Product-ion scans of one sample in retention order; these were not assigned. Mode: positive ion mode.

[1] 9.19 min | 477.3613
184.893 [3]
337.112 [3]
475.307 [6]
477.363 [100]

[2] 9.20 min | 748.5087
200.954 [3]
226.956 [5]
725.507 [84]
725.754 [3]
725.842 [100]
725.969 [2]
726.178 [69]
726.430 [3]
726.510 [35]
726.845 [13]
744.859 [3]
745.185 [3]
745.443 [3]
745.544 [13]
746.492 [10]
746.542 [8]
746.987 [8]
748.512 [7]

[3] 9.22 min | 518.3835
249.073 [5]
305.135 [22]
306.137 [4]
361.198 [100]
362.202 [24]
363.205 [4]
417.261 [55]
418.265 [16]
419.267 [2]
451.380 [5]
452.387 [2]
473.324 [29]
474.327 [10]
475.336 [2]

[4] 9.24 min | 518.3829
184.891 [2]
249.073 [4]
261.149 [3]
305.096 [2]
305.135 [20]
306.138 [5]
361.198 [100]
362.202 [25]
363.202 [2]
417.262 [57]
418.220 [2]
418.264 [17]
419.264 [3]
451.383 [2]
473.326 [27]
474.326 [10]

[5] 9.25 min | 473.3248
107.051 [42]
126.091 [7]
133.068 [8]
184.892 [11]
249.073 [15]
284.301 [12]
305.134 [52]
306.138 [14]
308.337 [9]
337.106 [8]
361.197 [100]
362.201 [43]
417.263 [30]
418.265 [7]
471.337 [9]

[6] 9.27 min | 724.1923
117.091 [37]
175.135 [48]
186.126 [25]
313.203 [32]
351.227 [26]
371.242 [35]
380.252 [36]
389.258 [49]
409.271 [83]
409.776 [30]
438.295 [72]
438.795 [43]
447.300 [72]
467.315 [100]
467.814 [40]
496.336 [83]
496.842 [43]
505.344 [58]
525.356 [52]
525.862 [37]
554.374 [26]
563.384 [41]
583.402 [37]
621.423 [62]
679.472 [51]

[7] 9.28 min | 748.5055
129.991 [2]
175.137 [3]
216.929 [2]
226.957 [4]
725.296 [2]
725.508 [100]
725.674 [2]
725.842 [95]
725.941 [3]
726.176 [60]
726.391 [2]
726.508 [34]
726.771 [3]
726.849 [16]
727.181 [5]
727.515 [3]
744.858 [4]
745.191 [5]
745.523 [12]
745.863 [4]
746.501 [3]
746.557 [5]
748.515 [3]

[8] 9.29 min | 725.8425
117.092 [1]
157.108 [1]
175.136 [1]
186.128 [1]
351.229 [1]
380.253 [1]
380.756 [1]
389.255 [2]
409.274 [2]
409.773 [1]
438.292 [2]
438.794 [1]
447.299 [2]
467.317 [3]
467.819 [1]
496.339 [2]
496.839 [1]
505.343 [1]
525.359 [1]
525.859 [1]
554.374 [1]
563.380 [1]
583.400 [1]
621.426 [2]
679.468 [2]
723.400 [1]
725.842 [100]

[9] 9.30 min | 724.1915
117.093 [47]
175.136 [29]
186.127 [35]
313.204 [34]
351.231 [31]
371.246 [32]
380.254 [57]
389.257 [52]
409.275 [81]
409.774 [25]
438.296 [100]
438.796 [52]
447.300 [66]
448.300 [27]
467.316 [94]
467.812 [33]
496.336 [81]
496.839 [33]
505.341 [50]
525.361 [49]
525.855 [25]
554.380 [50]
563.382 [49]
583.401 [51]
621.426 [53]
679.471 [67]
721.508 [36]

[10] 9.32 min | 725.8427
117.092 [1]
157.125 [1]
175.135 [1]
186.126 [1]
351.230 [1]
371.249 [1]
380.250 [2]
380.753 [1]
389.258 [1]
409.273 [2]
409.775 [1]
438.293 [2]
438.794 [1]
447.299 [1]
467.316 [2]
467.818 [1]
496.339 [2]
496.838 [1]
505.342 [2]
525.360 [1]
525.862 [1]
554.380 [1]
554.883 [1]
563.382 [1]
583.402 [1]
612.423 [1]
621.428 [1]
622.430 [1]
679.470 [2]
680.476 [1]
723.402 [1]
725.843 [100]

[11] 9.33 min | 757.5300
117.094 [1]
157.107 [1]
175.136 [1]
186.129 [1]
226.954 [1]
233.177 [1]
389.254 [1]
447.300 [1]
505.342 [1]
563.382 [1]
621.422 [1]
679.461 [1]
725.525 [1]
737.516 [1]
755.550 [1]
757.530 [100]

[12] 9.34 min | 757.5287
117.092 [1]
157.106 [1]
175.133 [1]
186.129 [1]
313.205 [1]
331.214 [1]
389.257 [1]
447.301 [2]
505.343 [1]
563.385 [1]
621.425 [1]
679.472 [1]
737.512 [1]
755.542 [1]
757.529 [100]

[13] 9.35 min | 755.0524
99.081 [35]
115.076 [34]
117.093 [89]
157.106 [54]
175.135 [61]
186.127 [58]
215.148 [26]
226.957 [44]
233.171 [23]
244.173 [29]
313.204 [44]
331.209 [46]
389.256 [80]
447.298 [98]
505.342 [100]
506.346 [35]
563.385 [72]
564.391 [38]
621.429 [91]
679.469 [54]
680.468 [22]
725.511 [27]
725.857 [49]
737.506 [58]
751.535 [76]
752.536 [54]
753.508 [58]
753.545 [57]

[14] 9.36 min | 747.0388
117.092 [8]
157.105 [3]
157.125 [3]
175.135 [5]
186.125 [3]
200.956 [2]
226.956 [2]
233.178 [5]
255.161 [2]
313.204 [3]
331.215 [3]
371.244 [3]
389.256 [8]
390.258 [3]
445.283 [2]
447.300 [9]
448.300 [3]
505.340 [6]
506.342 [4]
563.384 [6]
621.427 [5]
677.461 [2]
679.472 [6]
725.508 [75]
725.719 [2]
725.843 [100]
726.178 [62]
726.511 [25]
726.845 [15]
727.178 [4]
737.514 [5]
743.563 [3]
744.527 [6]
744.583 [4]
744.857 [9]
745.191 [10]

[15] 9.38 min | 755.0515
81.034 [22]
117.092 [63]
157.106 [29]
157.126 [24]
175.135 [41]
186.126 [27]
215.150 [19]
226.956 [41]
233.177 [22]
244.168 [18]
313.204 [27]
331.215 [33]
371.245 [19]
389.257 [73]
447.300 [100]
448.306 [17]
503.325 [20]
505.342 [56]
506.349 [24]
563.382 [54]
564.384 [27]
621.427 [72]
622.426 [21]
679.468 [66]
725.509 [25]
737.513 [43]
751.527 [62]
752.529 [40]
753.514 [45]

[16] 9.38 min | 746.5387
97.066 [3]
115.078 [3]
117.093 [9]
157.124 [3]
175.137 [8]
186.129 [5]
233.177 [3]
255.163 [3]
313.203 [6]
331.210 [3]
371.245 [4]
387.243 [3]
389.259 [10]
445.283 [4]
447.300 [16]
448.304 [2]
505.339 [9]
563.383 [9]
621.424 [8]
622.436 [3]
679.470 [7]
725.509 [98]
725.727 [3]
725.844 [100]
726.046 [3]
726.179 [61]
726.509 [32]
726.853 [14]
727.176 [4]
737.506 [5]
743.518 [5]
743.574 [8]
744.191 [6]
744.515 [11]
744.570 [5]
744.855 [11]

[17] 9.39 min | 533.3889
90.978 [5]
129.990 [2]
158.966 [7]
184.890 [3]
226.952 [4]
512.687 [3]
531.394 [63]
531.565 [3]
533.388 [100]

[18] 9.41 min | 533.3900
90.979 [4]
158.967 [6]
184.888 [2]
226.958 [3]
251.129 [2]
531.395 [54]
531.582 [2]
533.388 [100]

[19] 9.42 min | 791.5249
117.092 [4]
157.111 [3]
175.134 [5]
226.951 [7]
320.867 [5]
352.293 [3]
365.141 [5]
380.256 [3]
389.257 [5]
430.918 [3]
447.303 [8]
467.313 [3]
467.819 [6]
496.343 [6]
525.353 [4]
605.559 [11]
606.569 [6]
670.463 [3]
725.504 [5]
725.846 [14]
726.185 [5]
756.521 [14]
757.026 [15]
757.450 [4]
757.531 [100]
758.031 [74]
758.535 [40]
759.039 [18]
759.545 [4]
788.555 [5]
788.596 [6]
788.884 [3]
789.563 [12]
791.517 [5]

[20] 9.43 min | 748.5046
99.081 [2]
115.077 [6]
117.092 [6]
175.137 [4]
186.129 [3]
226.955 [5]
233.179 [3]
313.202 [4]
331.214 [2]
371.244 [2]
389.257 [7]
445.281 [2]
447.298 [6]
448.303 [3]
503.322 [2]
505.341 [5]
506.346 [2]
563.383 [6]
619.411 [2]
621.431 [4]
679.484 [3]
725.510 [96]
725.730 [3]
725.844 [100]
726.177 [73]
726.513 [36]
726.847 [13]
727.186 [6]
727.512 [2]
737.516 [4]
744.856 [10]
745.193 [13]
745.526 [12]
745.853 [4]
746.545 [3]
748.515 [2]

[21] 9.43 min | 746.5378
99.083 [2]
115.077 [3]
117.093 [4]
175.134 [3]
186.126 [3]
226.954 [4]
389.253 [5]
447.297 [5]
505.344 [4]
563.385 [6]
621.411 [3]
679.469 [3]
725.510 [82]
725.843 [100]
726.177 [72]
726.511 [31]
726.843 [11]
727.177 [5]
727.515 [2]
743.006 [6]
743.504 [10]
743.577 [5]
744.013 [2]
744.187 [6]
744.514 [8]
744.589 [2]
744.853 [13]
746.537 [2]

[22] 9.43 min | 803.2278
115.077 [2]
129.991 [2]
133.088 [2]
158.964 [2]
216.926 [2]
226.955 [9]
265.963 [2]
380.253 [2]
389.264 [2]
409.275 [2]
438.295 [2]
447.303 [2]
467.319 [4]
467.823 [2]
496.338 [3]
525.363 [4]
525.864 [2]
554.378 [2]
583.400 [3]
725.501 [3]
725.842 [3]
726.182 [4]
745.185 [2]
757.538 [2]
758.022 [2]
796.565 [2]
799.596 [4]
800.035 [2]
800.558 [2]
800.596 [2]
801.561 [5]
803.235 [100]

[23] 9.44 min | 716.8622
99.081 [15]
117.092 [46]
175.138 [29]
186.126 [30]
226.954 [18]
233.178 [16]
313.204 [19]
342.223 [16]
351.229 [29]
371.247 [22]
380.250 [55]
380.757 [33]
389.256 [56]
409.275 [80]
409.776 [24]
438.295 [82]
438.798 [42]
447.297 [39]
448.298 [15]
467.315 [100]
467.819 [34]
495.328 [14]
496.336 [74]
496.837 [34]
505.344 [40]
524.349 [13]
525.358 [56]
525.861 [45]
526.366 [14]
554.382 [32]
554.884 [24]
563.382 [23]
583.400 [34]
621.425 [26]
679.469 [21]
713.501 [15]

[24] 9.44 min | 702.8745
87.047 [5]
90.978 [12]
157.125 [5]
158.967 [25]
175.135 [5]
184.074 [6]
226.955 [100]
227.959 [6]
294.947 [7]
362.931 [17]
419.240 [6]
637.445 [5]
699.497 [10]
699.547 [27]
700.492 [10]
700.547 [18]

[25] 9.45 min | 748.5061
115.077 [3]
226.956 [3]
447.302 [3]
505.342 [2]
679.457 [2]
725.507 [96]
725.842 [100]
726.178 [67]
726.508 [34]
726.845 [13]
727.178 [4]
737.504 [3]
744.856 [11]
745.188 [17]
745.525 [13]
745.858 [5]
746.510 [2]
746.546 [3]

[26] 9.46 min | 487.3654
90.980 [6]
129.991 [4]
158.968 [5]
216.925 [5]
226.957 [7]
263.086 [4]
319.150 [8]
320.152 [4]
375.212 [14]
376.216 [4]
431.287 [5]
485.390 [3]
487.367 [100]

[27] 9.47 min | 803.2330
158.967 [6]
186.123 [1]
216.926 [1]
226.956 [17]
265.963 [1]
331.218 [1]
362.931 [2]
380.259 [1]
389.252 [1]
409.275 [2]
409.779 [2]
430.916 [1]
438.294 [2]
447.312 [2]
467.322 [3]
467.816 [3]
496.337 [4]
496.840 [2]
505.338 [1]
525.359 [3]
554.376 [2]
554.875 [2]
583.403 [2]
612.933 [2]
621.423 [2]
641.444 [1]
725.515 [2]
725.843 [5]
726.175 [3]
737.515 [1]
795.550 [1]
796.561 [2]
799.611 [2]
800.580 [2]
801.554 [5]
803.234 [100]

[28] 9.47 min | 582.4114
90.978 [3]
158.971 [3]
175.961 [3]
184.891 [6]
226.956 [3]
252.882 [3]
267.158 [3]
310.846 [4]
337.108 [3]
579.429 [5]
579.909 [3]
580.363 [5]
580.412 [6]
580.671 [3]
582.414 [100]

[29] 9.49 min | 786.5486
117.093 [1]
186.125 [1]
226.954 [4]
243.943 [1]
320.866 [1]
446.818 [1]
447.303 [2]
603.542 [1]
605.570 [1]
621.428 [1]
679.480 [1]
726.519 [1]
726.847 [1]
737.509 [1]
750.490 [1]
756.527 [1]
757.023 [1]
757.530 [1]
758.035 [1]
778.878 [1]
783.551 [4]
783.606 [3]
783.882 [2]
784.515 [2]
784.597 [2]
786.549 [100]

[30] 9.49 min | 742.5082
133.085 [2]
148.002 [2]
157.104 [3]
158.966 [2]
200.953 [3]
216.927 [2]
226.952 [9]
265.965 [4]
336.931 [2]
362.932 [2]
389.252 [2]
401.945 [2]
417.245 [2]
467.328 [2]
563.378 [2]
677.483 [2]
679.462 [3]
725.508 [29]
725.786 [2]
725.845 [18]
726.163 [4]
726.518 [3]
738.851 [3]
739.181 [2]
739.529 [6]
739.578 [8]
740.484 [3]
740.583 [5]
740.848 [2]
742.505 [100]

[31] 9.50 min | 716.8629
117.092 [40]
157.109 [20]
157.122 [18]
175.135 [31]
186.124 [20]
215.147 [17]
233.177 [25]
313.205 [29]
322.207 [19]
351.231 [41]
371.247 [24]
380.250 [53]
380.751 [26]
389.257 [47]
400.267 [17]
409.272 [81]
409.775 [41]
410.279 [17]
429.288 [17]
438.295 [100]
438.794 [45]
447.299 [47]
467.316 [84]
467.818 [43]
496.338 [63]
496.839 [47]
505.341 [33]
525.359 [40]
525.864 [37]
554.384 [39]
554.881 [24]
563.386 [21]
583.404 [24]
583.902 [18]
621.422 [20]
679.469 [24]

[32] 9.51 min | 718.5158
117.092 [45]
157.125 [26]
175.135 [32]
186.127 [32]
226.953 [18]
233.178 [22]
313.204 [28]
331.214 [19]
351.232 [40]
371.248 [23]
380.252 [66]
380.750 [20]
389.255 [55]
409.273 [91]
409.776 [36]
438.293 [98]
438.797 [42]
439.297 [18]
447.300 [65]
467.316 [100]
467.821 [46]
496.337 [76]
496.838 [32]
497.340 [21]
505.341 [42]
525.357 [50]
525.857 [24]
554.378 [38]
554.881 [18]
563.384 [31]
583.403 [26]
583.903 [16]
612.426 [18]
612.928 [18]
621.426 [27]
679.468 [25]

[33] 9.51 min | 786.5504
99.080 [1]
117.091 [1]
175.135 [1]
184.076 [1]
186.127 [1]
215.148 [1]
226.953 [1]
233.174 [1]
389.253 [1]
447.295 [1]
505.343 [1]
563.383 [1]
621.423 [1]
679.459 [1]
727.180 [1]
737.504 [1]
783.602 [2]
784.542 [1]
784.615 [1]
786.550 [100]

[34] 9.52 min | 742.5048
90.977 [2]
158.966 [4]
184.079 [2]
200.956 [5]
226.952 [5]
265.965 [3]
336.933 [2]
389.255 [2]
706.432 [2]
706.493 [2]
719.502 [3]
719.998 [3]
725.508 [34]
725.841 [22]
726.177 [7]
739.524 [6]
739.580 [8]
740.481 [4]
740.570 [9]
742.506 [100]

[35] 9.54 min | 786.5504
117.093 [1]
157.108 [1]
157.123 [1]
175.134 [1]
186.127 [1]
226.956 [1]
389.256 [1]
447.296 [1]
505.344 [1]
563.386 [1]
621.424 [1]
679.463 [1]
737.521 [1]
783.605 [1]
784.571 [1]
784.604 [1]
786.550 [100]

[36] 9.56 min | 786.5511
117.092 [1]
157.106 [1]
175.135 [1]
186.127 [1]
226.953 [1]
389.255 [1]
447.298 [1]
505.342 [1]
563.384 [1]
621.427 [1]
679.467 [1]
737.511 [1]
783.610 [1]
786.550 [100]

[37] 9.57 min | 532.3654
90.977 [19]
158.966 [29]
226.956 [14]
261.146 [5]
389.255 [5]
532.367 [100]

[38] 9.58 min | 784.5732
115.077 [18]
117.092 [44]
157.107 [20]
175.134 [26]
177.120 [10]
186.125 [21]
215.150 [14]
226.955 [20]
233.180 [24]
273.190 [12]
313.199 [13]
331.212 [18]
389.253 [37]
445.291 [10]
447.296 [59]
505.338 [59]
563.385 [47]
564.390 [12]
621.426 [40]
622.433 [13]
679.469 [44]
725.510 [71]
725.843 [100]
726.178 [49]
726.516 [20]
726.840 [13]
737.509 [32]
738.518 [9]
780.975 [10]
781.587 [10]
782.582 [10]

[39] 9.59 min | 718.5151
117.093 [39]
157.106 [24]
175.137 [28]
186.127 [24]
215.151 [18]
226.954 [22]
313.203 [23]
322.209 [16]
331.214 [18]
351.227 [39]
371.247 [29]
380.254 [54]
380.752 [19]
389.257 [57]
409.272 [77]
409.775 [36]
438.294 [96]
438.797 [38]
439.297 [15]
447.300 [51]
467.318 [100]
467.817 [49]
468.318 [16]
496.339 [60]
496.838 [40]
505.342 [35]
525.357 [49]
525.860 [22]
554.378 [27]
554.879 [15]
563.380 [25]
583.402 [30]
583.906 [21]
612.423 [17]
621.421 [27]
679.468 [26]

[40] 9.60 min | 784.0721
117.093 [50]
157.107 [34]
175.135 [39]
186.127 [31]
226.955 [26]
233.180 [23]
244.170 [15]
331.210 [14]
387.242 [14]
389.258 [43]
447.299 [50]
505.341 [46]
506.345 [16]
563.386 [47]
564.393 [15]
621.423 [53]
622.427 [15]
679.467 [33]
725.506 [61]
725.842 [100]
726.177 [78]
726.512 [37]
726.842 [13]
737.509 [32]
738.524 [17]
781.579 [13]

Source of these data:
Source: Homo sapiens
MS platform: impact
Material: Urine
Method: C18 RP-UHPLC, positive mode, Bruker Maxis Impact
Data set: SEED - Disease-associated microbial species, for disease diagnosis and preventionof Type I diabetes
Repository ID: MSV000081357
